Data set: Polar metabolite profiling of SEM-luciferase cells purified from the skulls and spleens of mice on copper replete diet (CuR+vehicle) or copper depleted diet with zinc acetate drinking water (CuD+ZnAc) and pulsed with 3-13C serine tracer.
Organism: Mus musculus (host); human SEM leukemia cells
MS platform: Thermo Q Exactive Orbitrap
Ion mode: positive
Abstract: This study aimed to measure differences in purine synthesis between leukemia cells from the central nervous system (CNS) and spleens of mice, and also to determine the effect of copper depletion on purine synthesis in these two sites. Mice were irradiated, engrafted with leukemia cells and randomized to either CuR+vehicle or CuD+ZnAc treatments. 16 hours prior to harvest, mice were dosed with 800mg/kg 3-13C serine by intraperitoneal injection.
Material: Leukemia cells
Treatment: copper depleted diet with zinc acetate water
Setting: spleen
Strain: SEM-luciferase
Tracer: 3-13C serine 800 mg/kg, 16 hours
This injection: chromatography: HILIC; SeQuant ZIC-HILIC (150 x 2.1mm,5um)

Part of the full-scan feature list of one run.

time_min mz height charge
9.63 350.310 1.9e5 -
9.63 429.363 1.4e5 -
9.65 465.991 2.1e5 -
9.65 164.084 1.4e5 -
9.65 226.068 1.1e5 -
9.65 813.652 9.9e4 -
9.67 120.966 6.9e5 -
9.67 220.000 5.0e5 -
9.67 757.057 4.8e5 1
9.67 697.068 3.3e5 -
9.67 270.140 3.3e5 -
9.67 653.040 2.6e5 -
9.67 116.143 2.5e5 -
9.67 205.189 2.1e5 -
9.67 134.117 2.1e5 -
9.67 570.965 2.0e5 -
9.67 728.051 1.3e5 -
9.67 126.127 1.3e5 -
9.67 143.044 1.2e5 -
9.67 489.331 1.2e5 -
9.67 260.178 1.2e5 -
9.67 847.092 1.2e5 -
9.67 102.091 1.2e5 -
9.67 123.080 1.1e5 -
9.67 167.081 1.0e5 -
9.67 711.985 9.8e4 -
9.69 565.050 7.5e5 -
9.69 706.069 2.3e5 -
9.69 143.023 2.2e5 -
9.69 349.016 1.1e5 -
9.71 446.020 6.7e5 -
9.71 326.995 3.6e5 -
9.71 587.031 2.1e5 -
9.71 424.341 1.5e5 -
9.71 143.039 1.4e5 -
9.71 353.098 1.4e5 -
9.71 148.096 1.1e5 -
9.71 335.083 1.1e5 -
9.71 226.119 8.6e4 -
9.73 331.040 2.9e5 -
9.73 231.006 2.8e5 -
9.73 488.987 2.0e5 -
9.73 161.992 1.9e5 -
9.73 109.101 1.3e5 -
9.73 356.151 1.0e5 -
9.73 267.188 9.1e4 -
9.75 358.081 3.9e5 -
9.75 179.981 3.5e5 -
9.75 393.990 1.8e5 -
9.75 146.080 1.7e5 -
9.75 209.001 1.6e5 -
9.75 118.090 1.2e5 -
9.75 241.981 1.0e5 -
9.75 129.065 9.7e4 -
9.75 124.111 8.3e4 -
9.77 203.061 1.5e5 -
9.77 210.074 1.4e5 -
9.77 368.297 1.4e5 -
9.77 130.086 1.2e5 -
9.77 156.080 1.2e5 -
9.77 234.144 1.1e5 -
9.77 192.137 9.6e4 -
9.77 242.207 9.1e4 -
9.79 470.977 7.1e5 -
9.79 221.073 2.3e5 -
9.79 429.954 1.9e5 -
9.79 224.074 1.2e5 -
9.80 104.078 1.3e5 -
9.80 461.181 1.0e5 -
9.80 204.121 8.8e4 -
9.82 297.123 1.7e5 -
9.82 160.180 1.1e5 -
9.82 267.076 1.1e5 -
9.82 96.044 1.1e5 -
9.82 519.226 8.3e4 -
9.84 185.989 5.5e5 -
9.84 428.359 4.2e5 -
9.84 465.049 3.2e5 -
9.84 105.104 2.3e5 -
9.84 466.067 1.7e5 -
9.84 380.318 1.4e5 -
9.84 154.086 1.1e5 -
9.84 420.296 1.0e5 -
9.84 421.313 9.9e4 -
9.84 283.181 8.6e4 -
9.84 210.183 8.5e4 -
9.84 297.231 7.8e4 -
9.86 118.122 6.0e5 -
9.86 128.034 1.9e5 -
9.86 293.071 1.5e5 -
9.86 391.067 1.3e5 -
9.86 432.362 1.3e5 -
9.86 472.981 1.3e5 -
9.86 154.044 1.2e5 -
9.86 468.360 1.2e5 -
9.86 142.141 1.0e5 -
9.86 261.053 9.3e4 -
9.88 370.149 1.4e5 -
9.88 150.127 1.3e5 -
9.88 401.896 1.2e5 -
9.88 324.276 8.2e4 -
9.90 263.116 8.0e5 -
9.90 283.957 1.9e5 -
9.90 353.091 1.5e5 -
9.90 294.106 1.5e5 -
9.90 422.955 1.4e5 -
9.90 750.375 1.3e5 -
9.90 299.958 1.2e5 -
9.90 650.434 1.2e5 -
9.90 709.483 1.2e5 -
9.90 201.963 1.1e5 -
9.90 370.312 9.4e4 -
9.90 87.091 9.0e4 -
9.90 183.039 9.0e4 -
9.90 224.088 8.0e4 -
9.92 527.923 1.5e5 -
9.92 533.354 1.4e5 -
9.92 162.008 1.4e5 -
9.92 368.063 1.3e5 -
9.92 228.118 9.7e4 -
9.92 98.984 8.5e4 -
9.94 335.059 6.6e5 -
9.94 119.085 1.8e5 -
9.94 105.113 1.4e5 -
9.94 104.113 1.0e5 -
9.94 216.083 9.2e4 -
9.96 263.079 5.3e5 -
9.96 104.103 3.8e5 -
9.96 104.110 2.9e5 -
9.96 104.111 1.9e5 -
9.96 403.096 1.3e5 -
9.96 73.076 1.1e5 -
9.96 299.150 8.5e4 -
9.96 184.132 8.1e4 -
9.98 482.967 3.1e5 -
9.98 321.938 1.3e5 -
9.98 482.084 1.1e5 -
9.98 356.263 1.0e5 -
9.98 149.117 9.5e4 -
10.02 499.993 3.7e5 -
10.02 386.073 1.7e5 -
10.02 198.075 1.4e5 -
10.02 442.093 1.0e5 -
10.02 279.061 1.0e5 -
10.04 104.104 2.7e5 -
10.04 413.983 7.6e4 -
10.05 489.332 1.1e5 -
10.05 211.022 8.6e4 -
10.05 129.102 7.9e4 -
10.07 512.382 1.1e5 -
10.07 214.069 9.4e4 -
10.07 343.243 7.9e4 -
10.07 384.291 7.1e4 -
10.09 142.947 4.8e5 -
10.09 522.169 1.3e5 -
10.09 347.056 1.2e5 -
10.09 198.036 1.1e5 -
10.09 258.162 9.5e4 -
10.09 454.093 9.5e4 -
10.09 124.112 9.2e4 -
10.09 219.054 7.9e4 -
10.11 223.071 6.9e5 -
10.11 343.090 1.4e5 -
10.11 300.027 1.1e5 -
10.11 178.158 1.1e5 -
10.13 383.111 8.8e4 -
10.15 115.086 1.1e5 -
10.15 457.294 9.8e4 -
10.15 333.286 8.4e4 -
10.15 245.051 7.7e4 -
10.15 476.277 6.9e4 -
10.17 588.052 2.4e5 -
10.17 227.052 2.2e5 -
10.17 363.016 1.3e5 -
10.19 347.042 7.2e5 -
10.19 346.025 6.3e5 -
10.19 469.020 4.1e5 -
10.19 631.115 2.5e5 -
10.19 204.121 7.8e4 -
10.21 112.050 6.4e5 -
10.21 286.239 4.9e5 -
10.21 393.083 3.1e5 -
10.21 370.115 2.4e5 -
10.21 868.109 1.2e5 -
10.21 277.046 1.2e5 -
10.21 125.107 8.7e4 -
10.23 310.980 1.8e5 -
10.23 301.041 1.2e5 -
10.23 259.037 1.2e5 -
10.23 294.072 1.1e5 -
10.23 433.306 9.5e4 -
10.23 140.985 9.4e4 -
10.23 439.357 8.1e4 -
10.23 378.084 7.8e4 -
10.25 477.339 9.1e4 -
10.25 388.011 7.4e4 -
10.27 159.148 9.8e4 -
10.29 291.073 1.6e5 -
10.29 324.115 9.7e4 -
10.31 289.239 9.4e4 -
